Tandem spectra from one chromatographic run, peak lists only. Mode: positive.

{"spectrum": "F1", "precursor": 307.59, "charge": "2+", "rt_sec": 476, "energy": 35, "peaks": [[130.08, 97], [131.12, 4], [144.17, 6], [162.07, 29], [175.14, 2], [179.16, 90], [202.03, 3], [231.04, 4], [232.93, 18], [233.80, 2], [242.77, 34], [244.00, 6], [245.12, 3], [260.74, 4], [265.96, 2], [269.59, 27], [270.25, 6], [275.68, 51], [276.73, 2], [280.08, 7], [290.05, 8], [291.13, 2], [298.68, 100], [355.04, 97], [356.06, 12], [357.09, 3], [381.05, 8], [409.05, 11], [465.94, 4], [484.08, 54], [485.10, 9], [538.10, 12], [539.22, 3]]}

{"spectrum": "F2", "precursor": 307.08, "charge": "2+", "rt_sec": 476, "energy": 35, "peaks": [[130.16, 89], [179.17, 2], [231.17, 4], [242.68, 27], [260.62, 2], [269.62, 39], [275.64, 48], [298.50, 88], [299.15, 4], [355.18, 100], [356.15, 3], [380.90, 8], [409.09, 12], [466.10, 3], [484.04, 57], [538.02, 17]]}

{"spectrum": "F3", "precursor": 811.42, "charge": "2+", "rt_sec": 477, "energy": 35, "peaks": [[308.25, 3], [666.05, 19], [666.97, 7], [680.06, 65], [680.96, 17], [722.31, 8], [723.12, 16], [727.61, 9], [728.40, 3], [736.61, 100], [737.41, 25], [788.16, 14], [788.90, 6], [793.19, 8], [794.18, 4], [994.40, 5], [995.46, 3], [1065.43, 8], [1066.47, 7], [1067.50, 2], [1164.48, 15], [1165.47, 16], [1166.44, 6], [1221.49, 8], [1222.49, 12], [1223.55, 3]]}

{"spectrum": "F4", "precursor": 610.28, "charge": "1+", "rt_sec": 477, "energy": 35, "peaks": [[174.14, 4], [192.19, 3], [195.07, 17], [224.23, 3], [236.22, 9], [336.20, 3], [348.28, 3], [365.19, 14], [366.28, 5], [368.16, 11], [369.23, 2], [397.15, 100], [398.21, 25], [434.14, 2], [436.15, 12], [437.10, 3], [448.19, 100], [449.19, 23], [577.19, 22], [578.34, 9], [591.25, 2], [592.29, 2]]}

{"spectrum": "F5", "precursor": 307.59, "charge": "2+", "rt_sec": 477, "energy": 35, "peaks": [[130.20, 99], [131.15, 4], [162.13, 27], [179.05, 62], [202.09, 2], [231.13, 2], [233.04, 15], [242.70, 32], [244.04, 5], [269.72, 38], [275.56, 40], [276.19, 12], [279.97, 5], [290.14, 7], [298.71, 100], [299.74, 2], [355.13, 99], [356.11, 15], [357.19, 3], [381.06, 8], [409.17, 13], [410.03, 3], [466.25, 4], [484.05, 55], [485.14, 9], [538.03, 14], [539.17, 3]]}

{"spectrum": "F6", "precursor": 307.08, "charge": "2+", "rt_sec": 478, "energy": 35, "peaks": [[130.13, 88], [179.02, 2], [231.08, 3], [242.64, 32], [260.79, 3], [269.67, 35], [275.62, 51], [289.05, 3], [290.13, 2], [298.52, 93], [299.13, 3], [355.07, 100], [356.20, 4], [380.94, 7], [409.00, 13], [466.19, 4], [484.12, 61], [485.16, 2], [538.13, 14]]}

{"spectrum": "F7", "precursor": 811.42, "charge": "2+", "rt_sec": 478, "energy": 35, "peaks": [[308.22, 3], [456.23, 2], [538.23, 3], [666.05, 23], [666.96, 3], [671.16, 2], [679.75, 32], [680.42, 41], [681.38, 3], [722.59, 21], [723.48, 4], [727.66, 5], [728.29, 3], [736.56, 100], [737.45, 16], [787.78, 9], [788.47, 10], [792.70, 2], [793.67, 7], [994.37, 4], [995.37, 3], [1065.36, 8], [1066.38, 6], [1164.47, 19], [1165.49, 16], [1166.52, 4], [1221.50, 10], [1222.52, 8], [1223.54, 3]]}

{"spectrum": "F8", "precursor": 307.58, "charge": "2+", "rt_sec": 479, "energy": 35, "peaks": [[130.11, 97], [131.22, 6], [162.06, 9], [177.09, 2], [179.05, 22], [233.10, 5], [242.68, 38], [244.06, 4], [269.69, 38], [275.60, 48], [276.24, 8], [278.69, 2], [279.99, 4], [290.13, 3], [298.54, 87], [299.14, 20], [355.05, 100], [356.13, 10], [381.00, 6], [409.07, 11], [466.09, 2], [484.06, 55], [485.13, 9], [538.11, 14], [539.21, 4]]}

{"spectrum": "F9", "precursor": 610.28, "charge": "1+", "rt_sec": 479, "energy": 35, "peaks": [[174.14, 4], [192.14, 3], [195.08, 17], [224.15, 2], [236.19, 9], [336.30, 2], [337.40, 2], [348.30, 2], [365.20, 13], [366.23, 5], [368.15, 11], [369.32, 3], [397.19, 100], [398.21, 23], [404.11, 2], [434.20, 2], [436.17, 12], [437.17, 3], [448.19, 99], [449.19, 23], [577.23, 23], [578.25, 8], [591.21, 2], [592.20, 2]]}

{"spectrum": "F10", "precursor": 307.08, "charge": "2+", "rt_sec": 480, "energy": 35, "peaks": [[130.17, 91], [179.01, 3], [231.00, 3], [233.22, 2], [242.53, 28], [243.19, 5], [260.65, 3], [269.64, 37], [275.54, 51], [276.18, 3], [290.16, 2], [298.54, 91], [299.20, 8], [355.07, 100], [356.17, 4], [381.01, 8], [409.19, 13], [466.20, 3], [484.06, 46], [485.04, 2], [538.00, 16]]}

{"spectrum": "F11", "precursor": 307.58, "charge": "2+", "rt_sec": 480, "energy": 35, "peaks": [[130.06, 97], [131.11, 6], [162.08, 5], [179.03, 18], [231.03, 2], [233.30, 6], [242.71, 36], [244.03, 3], [269.55, 34], [270.22, 9], [275.70, 60], [290.17, 2], [298.68, 100], [299.71, 3], [355.04, 95], [356.01, 17], [357.16, 3], [380.86, 8], [409.03, 14], [410.15, 3], [466.19, 2], [484.07, 57], [485.11, 12], [538.12, 14], [539.10, 4]]}

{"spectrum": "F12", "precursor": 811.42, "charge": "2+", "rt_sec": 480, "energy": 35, "peaks": [[308.20, 2], [538.17, 2], [666.02, 22], [666.98, 5], [671.43, 3], [680.05, 67], [680.94, 13], [722.31, 8], [723.04, 15], [727.64, 8], [728.42, 3], [736.54, 100], [737.36, 21], [780.08, 2], [788.03, 17], [788.91, 4], [793.11, 7], [793.94, 4], [994.42, 5], [995.41, 3], [1065.39, 7], [1066.45, 6], [1164.49, 23], [1165.47, 16], [1166.53, 5], [1221.49, 12], [1222.53, 10], [1223.44, 3]]}

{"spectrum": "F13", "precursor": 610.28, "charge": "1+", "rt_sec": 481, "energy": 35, "peaks": [[174.23, 4], [195.11, 20], [224.09, 3], [236.19, 10], [348.25, 2], [365.21, 15], [366.21, 4], [368.20, 14], [369.27, 2], [380.25, 2], [397.17, 100], [398.18, 22], [434.11, 3], [436.11, 13], [437.20, 3], [448.17, 99], [449.23, 24], [577.26, 25], [578.24, 10], [591.27, 3], [592.26, 3]]}

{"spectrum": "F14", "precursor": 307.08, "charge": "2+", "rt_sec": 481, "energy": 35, "peaks": [[130.10, 93], [231.03, 3], [242.72, 31], [269.56, 36], [275.55, 44], [276.20, 2], [298.59, 83], [299.19, 4], [355.06, 100], [356.10, 3], [380.97, 6], [409.07, 14], [466.15, 4], [484.07, 51], [485.18, 2], [538.16, 12]]}

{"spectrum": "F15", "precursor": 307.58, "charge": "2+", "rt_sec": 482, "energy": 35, "peaks": [[130.09, 92], [131.13, 5], [162.15, 2], [179.21, 6], [231.15, 2], [242.71, 35], [244.10, 3], [269.65, 32], [275.71, 54], [280.12, 2], [298.66, 100], [355.07, 89], [356.15, 12], [380.99, 7], [409.00, 11], [484.03, 55], [485.15, 10], [538.02, 12]]}

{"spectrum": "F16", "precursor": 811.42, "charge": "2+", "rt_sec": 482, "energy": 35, "peaks": [[308.17, 5], [421.21, 3], [439.24, 2], [538.13, 3], [626.29, 3], [666.08, 35], [666.86, 4], [672.03, 2], [680.03, 100], [680.89, 15], [681.49, 3], [722.61, 27], [723.44, 5], [727.61, 10], [728.46, 4], [736.30, 77], [736.97, 91], [779.74, 2], [788.13, 23], [788.87, 7], [793.11, 11], [793.85, 4], [994.34, 6], [995.44, 4], [1065.43, 12], [1066.44, 8], [1136.45, 3], [1164.46, 26], [1165.44, 19], [1166.44, 8], [1181.40, 3], [1221.47, 14], [1222.44, 11], [1223.49, 5], [1358.59, 3]]}

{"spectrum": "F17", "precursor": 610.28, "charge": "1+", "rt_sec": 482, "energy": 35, "peaks": [[174.05, 3], [192.25, 2], [195.11, 17], [196.15, 3], [224.23, 4], [236.23, 10], [336.10, 2], [348.15, 3], [365.24, 15], [366.25, 6], [368.20, 11], [369.18, 2], [397.20, 94], [398.32, 23], [404.16, 2], [413.28, 2], [434.19, 2], [436.09, 14], [437.09, 3], [448.20, 100], [449.28, 23], [577.20, 24], [578.34, 9], [592.18, 3]]}

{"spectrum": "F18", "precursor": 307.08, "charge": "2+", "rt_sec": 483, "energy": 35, "peaks": [[130.10, 89], [179.11, 3], [231.16, 3], [242.65, 36], [260.79, 4], [269.62, 31], [275.56, 48], [298.53, 77], [299.25, 3], [355.08, 100], [356.08, 3], [381.03, 6], [409.05, 14], [466.26, 3], [484.07, 55], [485.18, 2], [538.13, 14]]}

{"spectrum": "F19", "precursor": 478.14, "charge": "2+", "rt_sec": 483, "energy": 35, "peaks": [[289.15, 3], [307.09, 79], [324.53, 6], [460.16, 3], [613.12, 100]]}

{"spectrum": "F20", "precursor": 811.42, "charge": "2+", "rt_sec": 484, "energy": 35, "peaks": [[308.23, 3], [666.05, 21], [666.90, 3], [671.03, 3], [680.04, 61], [680.92, 12], [722.61, 19], [723.61, 3], [727.61, 6], [736.59, 100], [737.44, 16], [788.10, 15], [789.04, 3], [793.05, 7], [794.09, 4], [994.31, 4], [995.47, 3], [1065.43, 8], [1066.40, 5], [1164.47, 16], [1165.43, 14], [1166.54, 5], [1221.45, 11], [1222.50, 9], [1223.52, 3]]}

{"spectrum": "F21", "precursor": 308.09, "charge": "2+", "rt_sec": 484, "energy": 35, "peaks": [[130.04, 100], [131.17, 7], [162.11, 7], [179.02, 19], [231.09, 2], [233.06, 5], [242.74, 37], [243.89, 6], [269.69, 37], [270.63, 3], [275.71, 53], [276.69, 7], [280.01, 3], [290.10, 3], [298.71, 93], [299.64, 9], [355.11, 93], [356.08, 14], [357.01, 9], [380.97, 5], [409.09, 10], [410.20, 2], [465.98, 2], [484.08, 57], [485.09, 13], [486.12, 5], [538.12, 13], [539.09, 3]]}

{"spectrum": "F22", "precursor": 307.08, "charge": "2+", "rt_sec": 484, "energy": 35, "peaks": [[130.10, 89], [177.08, 2], [179.09, 3], [231.07, 2], [242.63, 33], [260.75, 3], [269.54, 29], [275.61, 49], [276.23, 2], [298.62, 94], [299.23, 2], [355.07, 100], [355.99, 5], [381.06, 6], [409.07, 10], [466.07, 3], [484.11, 54], [485.12, 2], [538.14, 16]]}

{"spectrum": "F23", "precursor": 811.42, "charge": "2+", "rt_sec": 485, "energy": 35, "peaks": [[308.33, 3], [439.17, 2], [666.06, 23], [666.90, 4], [671.57, 2], [679.73, 31], [680.49, 47], [713.97, 2], [722.58, 18], [723.52, 4], [727.61, 3], [728.33, 3], [736.59, 100], [737.43, 14], [780.25, 2], [788.06, 16], [788.93, 3], [793.13, 7], [793.77, 4], [994.37, 5], [995.37, 3], [1065.38, 8], [1066.42, 6], [1164.47, 20], [1165.48, 16], [1166.51, 4], [1221.50, 10], [1222.53, 9], [1223.56, 3]]}

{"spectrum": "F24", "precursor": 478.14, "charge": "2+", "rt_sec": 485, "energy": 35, "peaks": [[162.84, 3], [288.96, 3], [307.16, 88], [324.85, 4], [355.17, 4], [460.33, 2], [484.13, 3], [553.35, 3], [613.16, 100]]}

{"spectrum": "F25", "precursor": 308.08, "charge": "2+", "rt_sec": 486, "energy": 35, "peaks": [[130.13, 100], [131.13, 6], [162.10, 6], [179.07, 18], [233.12, 5], [242.56, 20], [243.24, 12], [244.37, 2], [260.75, 3], [269.74, 35], [270.60, 6], [275.72, 50], [276.60, 5], [280.13, 2], [298.51, 69], [299.28, 29], [355.08, 88], [356.06, 15], [357.15, 10], [381.00, 7], [409.02, 12], [466.17, 2], [484.06, 53], [485.09, 12], [486.09, 5], [538.10, 11], [539.15, 3]]}

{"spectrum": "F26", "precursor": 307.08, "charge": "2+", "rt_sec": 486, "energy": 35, "peaks": [[130.08, 96], [179.24, 2], [231.04, 3], [242.66, 33], [269.56, 36], [275.66, 49], [298.60, 86], [355.01, 100], [356.09, 3], [381.03, 5], [409.08, 16], [466.08, 3], [484.09, 59], [485.05, 2], [538.14, 17]]}

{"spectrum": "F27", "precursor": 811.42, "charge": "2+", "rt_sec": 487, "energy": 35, "peaks": [[308.23, 2], [439.12, 2], [538.16, 2], [657.35, 2], [666.15, 24], [667.07, 4], [671.41, 3], [680.06, 58], [680.94, 16], [722.59, 18], [723.47, 4], [727.81, 10], [736.59, 100], [737.51, 20], [787.92, 11], [788.54, 11], [793.16, 7], [794.01, 5], [994.42, 6], [995.36, 3], [1065.41, 9], [1066.47, 5], [1163.94, 2], [1164.54, 16], [1165.49, 18], [1166.41, 6], [1221.44, 9], [1222.47, 12], [1223.52, 5]]}

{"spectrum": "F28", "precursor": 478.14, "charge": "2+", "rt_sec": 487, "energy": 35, "peaks": [[145.20, 2], [277.23, 3], [288.52, 7], [289.19, 2], [298.97, 2], [307.11, 94], [324.70, 4], [342.16, 2], [355.15, 6], [379.19, 3], [442.22, 3], [459.15, 4], [460.08, 2], [484.09, 3], [613.11, 100]]}

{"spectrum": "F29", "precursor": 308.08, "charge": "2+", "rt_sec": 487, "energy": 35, "peaks": [[130.07, 100], [131.16, 9], [162.06, 7], [179.15, 17], [231.11, 3], [233.13, 4], [242.79, 29], [243.85, 6], [245.06, 2], [260.75, 3], [269.74, 35], [270.59, 7], [275.77, 50], [276.76, 10], [280.11, 3], [290.27, 3], [298.76, 91], [299.67, 14], [355.08, 88], [356.08, 21], [357.18, 14], [381.01, 7], [409.05, 10], [410.12, 3], [411.21, 2], [466.02, 2], [484.06, 53], [485.07, 18], [486.13, 9], [538.07, 12], [539.13, 5]]}

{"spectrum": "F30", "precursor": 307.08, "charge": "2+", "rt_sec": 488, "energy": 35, "peaks": [[130.08, 93], [231.05, 3], [242.60, 20], [243.23, 6], [260.76, 3], [269.55, 30], [270.16, 3], [275.62, 46], [298.58, 100], [355.08, 91], [356.11, 4], [381.07, 8], [409.11, 11], [484.14, 53], [485.13, 3], [538.06, 18]]}

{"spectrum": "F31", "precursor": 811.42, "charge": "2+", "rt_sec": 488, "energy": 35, "peaks": [[308.26, 3], [439.32, 3], [456.29, 2], [538.27, 3], [666.19, 24], [667.04, 2], [671.13, 4], [680.06, 71], [680.82, 14], [681.50, 4], [722.27, 7], [722.99, 17], [727.79, 8], [736.60, 100], [737.37, 25], [788.28, 21], [792.60, 3], [793.54, 7], [994.37, 4], [995.34, 5], [1065.37, 10], [1066.44, 9], [1164.51, 17], [1165.47, 17], [1166.57, 5], [1221.46, 11], [1222.42, 9], [1223.42, 3]]}

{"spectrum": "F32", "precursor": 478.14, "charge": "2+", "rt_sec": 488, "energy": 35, "peaks": [[288.88, 4], [307.15, 70], [324.69, 4], [450.37, 5], [484.16, 4], [613.11, 100]]}

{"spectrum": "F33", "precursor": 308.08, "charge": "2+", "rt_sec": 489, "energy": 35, "peaks": [[130.08, 100], [131.19, 9], [162.06, 4], [179.15, 16], [231.04, 2], [233.09, 4], [242.81, 34], [243.78, 6], [269.81, 36], [270.65, 6], [275.72, 47], [276.66, 6], [280.03, 3], [298.69, 86], [299.69, 14], [355.07, 80], [356.04, 21], [357.16, 13], [380.96, 6], [409.00, 10], [410.16, 4], [484.03, 50], [485.10, 17], [486.15, 8], [538.05, 12], [539.11, 5], [540.09, 2]]}

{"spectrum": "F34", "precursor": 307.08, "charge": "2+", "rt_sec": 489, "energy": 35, "peaks": [[130.11, 94], [179.22, 2], [231.18, 3], [242.54, 29], [243.19, 6], [260.63, 3], [269.65, 39], [275.62, 57], [298.52, 82], [299.21, 4], [355.11, 100], [356.20, 4], [381.03, 6], [409.04, 15], [466.11, 3], [484.06, 50], [485.00, 4], [538.07, 13]]}

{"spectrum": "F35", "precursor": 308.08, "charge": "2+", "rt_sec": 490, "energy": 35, "peaks": [[130.11, 100], [131.18, 8], [162.08, 5], [179.09, 14], [231.16, 2], [233.14, 3], [242.72, 36], [243.76, 6], [260.82, 3], [269.72, 31], [270.69, 6], [275.75, 52], [276.64, 6], [290.25, 2], [298.51, 66], [299.29, 40], [355.05, 91], [356.08, 17], [357.16, 11], [381.06, 5], [408.98, 10], [410.18, 3], [466.09, 2], [484.05, 52], [485.06, 15], [486.12, 8], [538.11, 12], [539.16, 4], [540.14, 2]]}

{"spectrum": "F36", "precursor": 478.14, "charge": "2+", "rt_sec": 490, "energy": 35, "peaks": [[269.58, 4], [298.25, 4], [307.14, 72], [324.73, 5], [355.15, 3], [613.08, 100]]}

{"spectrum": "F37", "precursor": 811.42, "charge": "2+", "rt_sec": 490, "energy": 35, "peaks": [[308.25, 3], [538.41, 2], [666.11, 22], [666.89, 3], [679.74, 33], [680.44, 44], [722.63, 17], [723.48, 3], [727.39, 3], [728.11, 7], [736.58, 100], [737.43, 15], [788.06, 16], [788.88, 4], [792.71, 3], [793.32, 4], [793.97, 5], [994.38, 4], [995.39, 2], [1065.47, 9], [1066.39, 6], [1136.47, 2], [1164.45, 20], [1165.51, 15], [1166.51, 4], [1221.49, 10], [1222.51, 7], [1223.48, 2]]}

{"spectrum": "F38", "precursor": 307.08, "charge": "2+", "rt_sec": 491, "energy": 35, "peaks": [[130.09, 97], [179.15, 2], [231.10, 2], [242.68, 32], [269.68, 33], [275.55, 51], [276.20, 2], [298.57, 95], [355.08, 100], [356.13, 2], [381.07, 8], [409.13, 15], [466.14, 3], [484.07, 52], [538.09, 15]]}

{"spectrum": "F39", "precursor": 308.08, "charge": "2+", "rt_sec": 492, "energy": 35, "peaks": [[130.12, 100], [131.21, 8], [162.10, 4], [179.17, 12], [233.13, 2], [242.76, 34], [243.57, 2], [244.17, 3], [269.78, 32], [270.65, 7], [275.80, 47], [276.63, 7], [279.99, 3], [290.01, 3], [298.53, 59], [299.32, 41], [355.07, 86], [356.08, 21], [357.17, 13], [380.96, 5], [409.10, 10], [410.12, 4], [466.03, 2], [484.03, 49], [485.08, 18], [486.15, 9], [538.06, 11], [538.98, 6]]}

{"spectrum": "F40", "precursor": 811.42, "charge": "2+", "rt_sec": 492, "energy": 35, "peaks": [[308.27, 4], [538.01, 3], [666.03, 21], [666.82, 4], [679.77, 36], [680.52, 38], [681.47, 2], [722.58, 18], [723.32, 2], [727.62, 5], [728.31, 4], [736.54, 100], [737.55, 18], [787.83, 7], [788.47, 12], [793.15, 6], [793.86, 4], [994.39, 4], [995.43, 2], [1065.34, 8], [1066.44, 5], [1164.44, 18], [1165.50, 15], [1166.48, 5], [1221.47, 11], [1222.49, 9]]}

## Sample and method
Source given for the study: Spinacia oleracea
Instrument: LTQ-FT (Thermo Fisher Scientific)
Sample: cultivar: Kurohaminstarland; tissue: leaf; treatment: UV cut film; organism: Spinacia oleracea
